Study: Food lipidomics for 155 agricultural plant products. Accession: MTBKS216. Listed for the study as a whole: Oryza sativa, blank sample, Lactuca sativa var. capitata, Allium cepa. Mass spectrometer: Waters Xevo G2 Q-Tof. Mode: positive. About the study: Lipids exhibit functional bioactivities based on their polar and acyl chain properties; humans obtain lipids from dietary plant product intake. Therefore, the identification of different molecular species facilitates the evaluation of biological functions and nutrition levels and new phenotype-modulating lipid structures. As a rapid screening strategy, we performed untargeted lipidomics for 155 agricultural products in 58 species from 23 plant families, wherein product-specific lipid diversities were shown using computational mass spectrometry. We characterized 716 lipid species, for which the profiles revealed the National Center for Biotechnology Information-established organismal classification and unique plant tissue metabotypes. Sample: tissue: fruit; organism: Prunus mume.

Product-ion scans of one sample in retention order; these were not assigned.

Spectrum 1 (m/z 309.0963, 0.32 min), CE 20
strong (>30%): 147.043
medium (5-30%): 119.050 148.045 148.055
weak (<5%): 120.052 193.031

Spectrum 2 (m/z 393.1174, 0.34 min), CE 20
strong (>30%): 147.045
medium (5-30%): 119.051 148.048 127.040
weak (<5%): 109.032

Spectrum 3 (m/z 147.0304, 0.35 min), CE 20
strong (>30%): 116.070 145.065

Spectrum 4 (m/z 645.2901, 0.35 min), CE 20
strong (>30%): 613.262 271.105 460.185 490.198 522.224 285.126 204.066
medium (5-30%): 325.119 166.088 491.201 337.129 450.203 424.161 432.182 405.210 337.115 402.177 369.149 572.256 194.083 204.073 108.084 430.172 309.112 282.117 326.201 443.181 615.265

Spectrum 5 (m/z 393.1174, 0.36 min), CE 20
strong (>30%): 147.045
medium (5-30%): 119.051 148.047 127.042
weak (<5%): 148.055 120.048 109.031

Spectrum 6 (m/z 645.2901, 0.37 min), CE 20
strong (>30%): 449.186 613.267 309.136 337.117 614.273 522.225 450.204 325.122 297.124 204.070 446.228 490.202 166.090
medium (5-30%): 183.072 460.180 285.124 477.180 595.263 337.135 448.183 523.232 284.112 451.191 645.283 353.138 460.213 612.243 138.088

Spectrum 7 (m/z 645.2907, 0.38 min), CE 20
strong (>30%): 337.119 523.210 325.116 369.148 490.184 614.272 460.184 449.198 522.218 645.287 297.122 450.207 613.287 284.125 281.135 299.149 166.089 448.172 492.212 345.178 491.186 204.067 392.170 285.125
medium (5-30%): 613.263 478.191 338.123 283.105

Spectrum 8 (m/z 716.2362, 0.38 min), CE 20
strong (>30%): 147.046 273.079 393.112
medium (5-30%): 148.045 109.030 101.064 187.071 127.045 148.055 274.070 394.133 273.060 169.056 127.036
weak (<5%): 169.047 229.068 120.059 395.116 194.061 431.940 604.540 394.096 289.236 128.047 147.021

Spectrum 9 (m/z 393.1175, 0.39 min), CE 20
strong (>30%): 147.047
medium (5-30%): 127.040 148.048 119.050 201.958
weak (<5%): 273.071 120.054 131.953

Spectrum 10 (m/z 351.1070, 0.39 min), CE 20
strong (>30%): 147.047
medium (5-30%): 148.049 119.046 119.053
weak (<5%): 109.030 252.239

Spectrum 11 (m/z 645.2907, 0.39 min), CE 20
strong (>30%): 284.108 337.125 522.214 446.175 614.280 490.200 323.105 460.199 325.120 204.060 166.086 613.275 451.209
medium (5-30%): 271.140 613.244 296.112 285.130 338.135 448.179 285.117 467.338 462.209 477.182 267.112 293.135 492.214 478.202 491.222

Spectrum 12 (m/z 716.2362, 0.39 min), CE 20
strong (>30%): 147.045 148.047
medium (5-30%): 273.073 393.114 169.049 127.047 109.026 127.037 274.075 210.155
weak (<5%): 149.048 637.226 393.092 274.089 393.180

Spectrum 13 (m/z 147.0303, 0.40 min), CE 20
strong (>30%): 105.070

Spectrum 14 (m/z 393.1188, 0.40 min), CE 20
strong (>30%): 147.046
medium (5-30%): 127.037 119.050 148.047
weak (<5%): 148.060 109.029 101.974 173.951 178.073 201.958 147.175 129.969

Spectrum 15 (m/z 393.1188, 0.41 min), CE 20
strong (>30%): 147.044
medium (5-30%): 119.052 201.954 131.947 101.977 148.046 127.044 120.056
weak (<5%): 127.038 227.047 179.143 271.209 179.156 165.046 110.035 217.077 109.031 141.995

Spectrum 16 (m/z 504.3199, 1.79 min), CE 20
strong (>30%): 319.104 375.170 263.048 431.236
medium (5-30%): 376.174 487.295 432.238 264.048 431.220 488.288 376.161 263.029 432.222 487.317
weak (<5%): 320.112 153.087 377.159 263.017 376.131 266.932 434.249 431.186 319.053 488.314 433.256

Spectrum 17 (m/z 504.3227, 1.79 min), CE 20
strong (>30%): 375.174 319.109
medium (5-30%): 431.245 263.050 263.039 375.150 376.170 431.219 319.073 432.232 376.190 487.295 320.102
weak (<5%): 264.049 488.306 255.945 264.067

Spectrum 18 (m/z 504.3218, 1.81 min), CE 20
strong (>30%): 375.171 319.107 431.230
medium (5-30%): 376.175 263.048 487.303 320.106 432.240
weak (<5%): 487.469 488.300 263.028 488.273 264.060 212.040

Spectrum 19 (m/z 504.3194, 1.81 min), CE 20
strong (>30%): 375.170 319.113 263.046
medium (5-30%): 320.098 375.192 487.296 431.232 376.171 376.189 431.214 376.153 488.316 432.218
weak (<5%): 264.047 487.267 262.884 378.171 488.293 433.222 322.151 143.025 225.235

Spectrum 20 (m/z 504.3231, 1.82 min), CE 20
strong (>30%): 375.171 319.111 431.239
medium (5-30%): 263.043 320.110 487.304 376.170 264.059 319.194 431.219 376.184 488.305 377.180 487.286 258.074
weak (<5%): 431.176 431.302 432.256 432.239 165.069 489.318

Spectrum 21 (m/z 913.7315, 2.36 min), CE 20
strong (>30%): 411.361 439.354 191.179 412.365 203.178 440.362
medium (5-30%): 121.098 457.362 439.373 229.203 458.351 249.182 203.170 263.199 215.186 250.193 205.189 440.341 204.178 147.114 205.201 441.364
weak (<5%): 408.826 192.169 189.166 231.208 177.166 393.353

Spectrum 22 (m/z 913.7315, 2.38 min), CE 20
strong (>30%): 411.361 439.344 191.177 439.367 412.367
medium (5-30%): 440.360 457.363 189.160 249.188 203.171 440.379 393.339 203.182 192.180 163.150 204.180 235.170 231.214 205.199 231.198 175.139 250.184 177.161 208.174 161.131 109.106 275.199
weak (<5%): 412.338

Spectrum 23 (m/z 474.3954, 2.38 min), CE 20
strong (>30%): 191.181 203.180 187.137 135.119
medium (5-30%): 411.370 192.182 163.148 189.170 207.185 217.188 249.186 164.148 153.094 123.120 204.178 159.114 161.137 147.107 147.120 412.364 205.199 393.370 177.168 439.365 190.163 119.080 175.147 137.136

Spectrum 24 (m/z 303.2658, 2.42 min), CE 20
strong (>30%): 121.065 107.076 117.063 105.069 303.269 188.160 195.169 135.115 159.120
medium (5-30%): 107.083 106.961 158.104 122.101

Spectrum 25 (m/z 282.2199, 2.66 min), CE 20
strong (>30%): 134.094 282.219
medium (5-30%): 210.127 101.969 195.110 211.125 125.027
weak (<5%): 119.072 138.026 140.876 135.096 180.068 119.078 185.079 212.134 181.078 107.070 131.942 213.160

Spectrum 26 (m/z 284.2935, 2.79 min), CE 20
strong (>30%): 117.105 102.091 116.110 198.137 215.102 269.023 114.093 173.126 104.100 136.072
medium (5-30%): 109.095 170.073 258.113

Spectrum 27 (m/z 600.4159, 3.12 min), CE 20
strong (>30%): 165.094 221.152 203.139 181.121 147.081 221.163 440.288 326.230 272.183 195.113 299.207 427.286 428.295 441.301 121.097 274.194 117.067 193.127 271.166 157.103 147.117 442.306 248.182 442.280 151.086 300.206 520.321 247.159

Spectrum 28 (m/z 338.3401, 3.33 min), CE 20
strong (>30%): 181.160 142.097 144.022 177.169 137.138 209.224 311.083 168.189 111.116 122.106 99.921 191.173 303.275 202.013 127.937 132.053 141.099 211.203 213.919 304.296 140.977 153.134 164.148 114.131 121.100 139.116

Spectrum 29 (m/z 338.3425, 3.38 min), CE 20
strong (>30%): 174.073 107.090 191.178 130.167 111.083 124.121 123.120
medium (5-30%): 109.106 114.091 277.867 115.091 321.320

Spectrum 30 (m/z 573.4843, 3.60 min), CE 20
strong (>30%): 573.482
medium (5-30%): 151.143 121.078 107.082 124.119 121.106 356.962 135.117 145.104 197.137 175.146
weak (<5%): 109.101 175.129

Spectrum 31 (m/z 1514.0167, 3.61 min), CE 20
strong (>30%): 778.535 779.540
medium (5-30%): 184.075 1514.010
weak (<5%): 780.537

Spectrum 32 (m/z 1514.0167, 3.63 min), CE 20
strong (>30%): 778.535 779.538
medium (5-30%): 184.072 1514.026
weak (<5%): 780.536

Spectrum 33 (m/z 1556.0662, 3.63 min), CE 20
strong (>30%): 1556.058
medium (5-30%): 778.528 184.078
weak (<5%): 779.546 779.496 864.625 1553.411 792.572 780.533 1425.755 198.098 616.302 1513.224 560.640 762.272 792.608 596.494

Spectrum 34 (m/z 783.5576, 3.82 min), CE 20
strong (>30%): 184.074
medium (5-30%): 185.077 313.274 335.253 186.077 781.555 783.566
weak (<5%): 335.269 261.220 573.487

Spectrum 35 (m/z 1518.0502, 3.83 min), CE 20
strong (>30%): 780.550 781.556
medium (5-30%): 184.072 778.531 1518.058
weak (<5%): 779.526 782.544

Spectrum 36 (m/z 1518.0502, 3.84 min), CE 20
strong (>30%): 780.551 781.553
medium (5-30%): 1518.044 184.073 778.552
weak (<5%): 782.539 779.541

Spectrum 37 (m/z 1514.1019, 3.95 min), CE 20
strong (>30%): 1512.098 1514.102 756.545
medium (5-30%): 184.074 757.555
weak (<5%): 758.559

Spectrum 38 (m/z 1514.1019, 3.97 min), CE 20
strong (>30%): 1514.100 1512.098
medium (5-30%): 756.550 184.074 757.530 757.561
weak (<5%): 758.550

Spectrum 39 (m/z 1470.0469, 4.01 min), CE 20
strong (>30%): 756.550 757.552
medium (5-30%): 184.075 1470.043 758.563
weak (<5%): 756.426

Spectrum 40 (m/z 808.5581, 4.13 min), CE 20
strong (>30%): 184.075
medium (5-30%): 389.298 668.529 667.510 667.540 333.280 184.046 672.067 187.138 667.665 668.510 669.513
weak (<5%): 335.248 371.297 390.302

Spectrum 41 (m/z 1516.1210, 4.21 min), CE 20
strong (>30%): 1516.114
medium (5-30%): 759.570 184.075 758.540 1514.114
weak (<5%): 758.586 185.082 1514.073 756.562 671.378 436.364 941.659 474.247 870.541 756.521 773.591 757.559 761.610 760.553 429.452 878.900 407.373 770.067 1507.879

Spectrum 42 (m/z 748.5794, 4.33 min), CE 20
strong (>30%): 636.589 637.593
medium (5-30%): 280.268 638.583 618.586
weak (<5%): 298.270 298.285 263.243 579.545 262.256 262.244

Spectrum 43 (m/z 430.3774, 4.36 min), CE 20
strong (>30%): 165.091
medium (5-30%): 430.377 164.084 166.094 137.098
weak (<5%): 136.088 137.090 177.091 121.068 205.127 191.108 163.116 205.116 149.098 109.101

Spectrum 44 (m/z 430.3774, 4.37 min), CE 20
strong (>30%): 165.091 164.084
medium (5-30%): 430.378 166.101 137.098 205.129 136.089 166.091
weak (<5%): 109.101 177.090 163.118 205.120 149.097 191.106 219.142

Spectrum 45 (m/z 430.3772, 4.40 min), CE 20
strong (>30%): 165.092 164.084
medium (5-30%): 430.382 166.098 137.097 205.122 136.092
weak (<5%): 149.100 191.104 151.079 121.063 107.050 121.103 136.078 107.085 135.079 179.830 351.265

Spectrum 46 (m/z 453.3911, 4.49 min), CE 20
strong (>30%): 141.091 123.079
medium (5-30%): 123.086 124.085 142.093 129.061 107.084
weak (<5%): 197.149 105.071 142.102 155.069 408.975 104.031 175.120

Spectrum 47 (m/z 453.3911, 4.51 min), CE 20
strong (>30%): 123.085 123.076 141.089
medium (5-30%): 189.167 109.029 358.050 299.375 169.113
weak (<5%): 124.085 142.086 437.339

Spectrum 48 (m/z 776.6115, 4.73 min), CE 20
strong (>30%): 664.623 665.622
medium (5-30%): 184.073 666.628 280.262 646.623 262.251 298.271
weak (<5%): 263.243 663.895 262.158 299.276 185.080 245.231 666.596 298.282

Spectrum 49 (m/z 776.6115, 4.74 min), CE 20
strong (>30%): 664.617 665.621
medium (5-30%): 184.071 666.624 646.618
weak (<5%): 280.259 298.273 184.086 647.599 628.587 245.226 262.250 522.485

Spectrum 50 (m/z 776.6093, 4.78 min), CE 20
strong (>30%): 664.625 665.628
medium (5-30%): 184.077 184.068 665.585 280.267 298.272 666.619 262.257 666.652 109.108 263.229
weak (<5%): 646.603 667.642 185.078 776.599 426.391 300.300 647.612 299.282 263.274 582.544 656.190 246.222 740.542 758.600

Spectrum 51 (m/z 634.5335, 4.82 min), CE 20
strong (>30%): 337.271
medium (5-30%): 599.483 338.293 109.104 339.289 338.274 600.496 161.131
weak (<5%): 340.293 121.101 618.507 263.240 321.278 147.119 335.245 113.096 123.119 149.131 261.226 617.518 435.313 181.124 338.255 111.118 177.158 175.144 600.531 164.149
